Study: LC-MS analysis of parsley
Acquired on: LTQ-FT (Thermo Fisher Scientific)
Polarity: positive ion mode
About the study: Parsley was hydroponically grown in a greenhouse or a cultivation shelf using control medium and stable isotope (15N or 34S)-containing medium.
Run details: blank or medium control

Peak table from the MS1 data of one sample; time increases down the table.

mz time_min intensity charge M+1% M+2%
613.919 15.39 5.2e3 - - -
736.700 15.39 5.0e3 - - -
526.211 15.54 6.3e3 - - -
690.644 15.58 4.4e3 - - -
526.204 15.66 7.8e3 - - -
249.206 15.66 6.7e3 - - -
581.578 15.77 7.7e3 - - -
650.004 15.77 7.3e3 - - -
526.194 15.77 7.0e3 - - -
613.895 15.77 5.7e3 - - -
736.667 15.77 5.2e3 - - -
480.439 15.77 5.1e3 - - -
552.505 15.77 4.8e3 - - -
480.452 15.88 4.1e3 - - -
581.561 16.03 7.2e3 - - -
287.221 16.03 6.4e3 - - -
480.422 16.03 4.7e3 - - -
613.869 16.03 4.5e3 - - -
283.263 16.03 4.3e3 - - -
649.984 16.11 5.3e3 - - -
581.585 16.14 8.2e3 - - -
249.206 16.14 7.4e3 1 20 -
736.670 16.14 5.3e3 - - -
690.627 16.14 4.8e3 - - -
172.169 16.14 4.4e3 - - -
526.199 16.18 7.6e3 - - -
480.446 16.18 5.6e3 - - -
613.898 16.22 5.7e3 - - -
581.591 16.26 7.4e3 - - -
480.447 16.26 4.8e3 - - -
736.680 16.26 4.8e3 - - -
526.201 16.29 7.0e3 - - -
650.019 16.29 6.8e3 - - -
581.599 16.41 7.8e3 - - -
526.211 16.41 7.0e3 - - -
172.169 16.41 5.6e3 - - -
613.908 16.41 5.6e3 - - -
581.609 16.44 6.6e3 - - -
581.626 16.44 4.3e3 - - -
526.221 16.48 6.4e3 - - -
613.921 16.48 4.5e3 - - -
266.232 16.52 6.4e3 - - -
526.185 16.52 4.8e3 - - -
649.986 16.52 4.7e3 - - -
1105.019 16.55 4.1e3 - - -
736.696 16.59 5.0e3 - - -
1381.247 16.59 4.9e3 - - -
249.206 16.63 6.9e3 - - -
581.573 16.67 6.6e3 - - -
649.996 16.67 6.2e3 - - -
480.439 16.67 4.1e3 - - -
526.179 16.78 5.8e3 - - -
650.015 16.93 6.8e3 - - -
172.170 16.97 4.6e3 - - -
581.565 17.00 8.5e3 - - -
649.984 17.00 7.7e3 - - -
526.179 17.00 7.2e3 - - -
736.643 17.00 5.4e3 - - -
480.426 17.00 5.1e3 - - -
552.485 17.00 4.2e3 - - -
480.437 17.08 4.6e3 - - -
581.603 17.11 7.2e3 - - -
526.213 17.11 6.4e3 - - -
552.524 17.11 4.1e3 - - -
736.673 17.19 5.2e3 - - -
480.440 17.23 5.2e3 - - -
649.987 17.27 6.1e3 - - -
480.426 17.27 4.1e3 - - -
650.000 17.38 7.5e3 - - -
172.169 17.38 5.8e3 - - -
736.664 17.38 5.4e3 - - -
690.625 17.38 4.7e3 - - -
552.503 17.38 4.5e3 - - -
1104.976 17.38 4.1e3 - - -
581.582 17.41 8.7e3 - - -
526.194 17.41 7.9e3 - - -
613.890 17.41 5.6e3 - - -
526.206 17.45 7.2e3 - - -
266.232 17.45 6.0e3 1 17 -
690.635 17.45 4.7e3 - - -
613.877 17.49 4.4e3 - - -
581.602 17.56 8.5e3 - - -
650.022 17.56 7.4e3 - - -
526.214 17.56 7.1e3 - - -
736.688 17.56 5.4e3 - - -
480.456 17.56 5.4e3 - - -
480.464 17.60 4.3e3 - - -
249.206 17.64 6.4e3 - - -
287.221 17.71 6.8e3 - - -
266.232 17.71 6.7e3 - - -
249.206 17.75 6.1e3 - - -
581.558 17.79 6.8e3 - - -
526.173 17.79 6.6e3 - - -
232.980 17.79 5.3e3 - - -
736.636 17.79 4.9e3 - - -
736.666 17.82 4.8e3 - - -
526.197 17.86 7.3e3 - - -
480.441 17.86 5.5e3 - - -
613.895 17.86 5.0e3 - - -
526.181 17.90 5.2e3 - - -
581.567 17.90 4.5e3 - - -
392.287 17.90 4.4e3 - - -
526.187 17.93 4.9e3 - - -
266.232 18.01 6.4e3 - - -
649.978 18.01 5.4e3 - - -
1381.234 18.04 4.9e3 - - -
581.591 18.08 8.5e3 - - -
287.221 18.08 6.8e3 - - -
249.206 18.08 6.5e3 1 24 -
649.998 18.19 7.1e3 - - -
480.438 18.19 5.4e3 - - -
613.886 18.23 5.7e3 - - -
581.569 18.23 5.2e3 - - -
526.210 18.34 7.3e3 - - -
172.169 18.34 6.5e3 - - -
526.202 18.38 7.9e3 - - -
392.287 18.38 5.0e3 - - -
283.263 18.38 4.5e3 - - -
581.608 18.42 6.9e3 - - -
650.032 18.42 6.2e3 - - -
249.206 18.45 6.3e3 - - -
650.045 18.49 5.9e3 - - -
480.471 18.49 4.1e3 - - -
552.512 18.53 4.6e3 - - -
1104.996 18.53 4.2e3 - - -
581.581 18.56 8.7e3 - - -
650.000 18.56 8.0e3 - - -
526.195 18.56 7.9e3 - - -
480.441 18.56 6.2e3 - - -
613.890 18.56 5.8e3 - - -
552.503 18.56 4.4e3 - - -
650.011 18.60 8.1e3 - - -
736.675 18.60 5.8e3 - - -
690.641 18.60 4.9e3 - - -
581.608 18.68 6.5e3 - - -
581.602 18.71 8.2e3 - - -
172.169 18.71 6.6e3 - - -
736.690 18.71 5.5e3 - - -
690.649 18.79 5.1e3 - - -
480.454 18.79 5.0e3 - - -
1105.013 18.79 4.8e3 - - -
392.287 18.87 4.1e3 - - -
650.024 18.91 7.3e3 - - -
526.212 18.91 7.3e3 - - -
613.911 18.91 5.7e3 - - -
1381.248 18.91 5.4e3 - - -
526.194 18.95 4.9e3 - - -
172.169 18.98 7.4e3 1 12 -
480.458 18.98 5.5e3 - - -
650.010 19.10 6.7e3 - - -
526.222 19.21 8.5e3 - - -
650.036 19.21 8.3e3 - - -
1381.280 19.21 6.6e3 - - -
480.465 19.21 6.6e3 - - -
552.534 19.21 5.1e3 - - -
1105.036 19.21 4.8e3 - - -
581.623 19.24 7.1e3 - - -
249.206 19.24 6.9e3 - - -
526.229 19.24 6.2e3 - - -
613.924 19.28 6.5e3 - - -
736.704 19.28 5.5e3 - - -
392.287 19.36 4.4e3 - - -
552.524 19.36 4.1e3 - - -
287.221 19.39 6.1e3 - - -
613.890 19.47 5.4e3 - - -
480.435 19.47 4.7e3 - - -
526.198 19.50 7.4e3 - - -
552.508 19.50 4.2e3 - - -
581.593 19.54 8.5e3 - - -
287.221 19.54 6.4e3 - - -
613.902 19.54 5.8e3 - - -
480.450 19.54 5.2e3 - - -
690.627 19.69 5.2e3 - - -
1104.975 19.69 4.4e3 - - -
552.526 19.73 4.9e3 - - -
442.024 19.73 4.2e3 - - -
172.169 19.76 6.5e3 - - -
480.443 19.76 5.6e3 - - -
552.507 19.76 4.4e3 - - -
526.234 19.84 4.9e3 - - -
526.224 19.87 7.0e3 - - -
613.929 19.87 5.2e3 - - -
581.616 19.91 7.8e3 - - -
650.040 19.91 7.2e3 - - -
249.206 19.91 7.0e3 - - -
736.711 19.91 5.4e3 - - -
581.608 20.02 8.8e3 - - -
526.217 20.02 7.9e3 - - -
480.458 20.02 6.2e3 - - -
442.024 20.02 5.0e3 - - -
461.329 20.06 4.2e3 - - -
535.348 20.13 8.4e3 - - -
172.169 20.20 7.2e3 - - -
736.652 20.20 4.4e3 - - -
1105.021 20.24 5.2e3 - - -
581.613 20.31 9.5e3 - - -
526.222 20.35 8.4e3 - - -
287.221 20.35 6.7e3 - - -
736.698 20.35 6.4e3 - - -
1381.272 20.35 6.2e3 - - -
